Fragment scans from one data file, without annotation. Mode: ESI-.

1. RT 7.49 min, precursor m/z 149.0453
peak_mz  abundance
99.0815  16
101.0606  4
118.0298  6
145.0407  8
145.0493  4
145.0866  17
146.0247  100

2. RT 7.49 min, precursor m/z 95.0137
peak_mz  abundance
93.0345  100

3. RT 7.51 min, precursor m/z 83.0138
peak_mz  abundance
82.9541  100
83.0250  2

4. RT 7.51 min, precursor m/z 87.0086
peak_mz  abundance
87.0087  100
87.0450  2

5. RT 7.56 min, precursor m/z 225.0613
peak_mz  abundance
79.9574  23
80.9651  29
132.0454  7
212.0022  100

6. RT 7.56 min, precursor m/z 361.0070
peak_mz  abundance
135.0299  15
165.0405  100
323.0598  9

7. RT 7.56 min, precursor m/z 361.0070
peak_mz  abundance
93.0345  9
103.0398  4
152.0564  90
174.0385  4
197.0496  100
201.0210  14
219.0315  76
323.1897  3

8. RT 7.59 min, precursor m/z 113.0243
peak_mz  abundance
111.0087  100

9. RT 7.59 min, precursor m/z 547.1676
peak_mz  abundance
79.9573  2
124.0073  100

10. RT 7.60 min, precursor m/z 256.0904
peak_mz  abundance
85.0294  4
89.0243  2
94.9804  13
113.0243  27
118.9805  31
148.9911  50
154.9472  16
160.9913  7
172.9909  2
177.0919  11
179.0019  12
195.1023  13
221.0120  4
221.0816  22
238.9322  3
238.9688  12
239.0226  2
239.0924  100

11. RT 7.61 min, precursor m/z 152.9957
peak_mz  abundance
79.9201  3
99.0086  3
122.1267  3
129.0194  3
146.9754  22
147.0199  100
147.0280  23

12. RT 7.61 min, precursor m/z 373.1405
peak_mz  abundance
96.9600  100
232.8742  14
232.9245  3
250.8847  6
303.0421  3
312.8814  3
330.8418  3
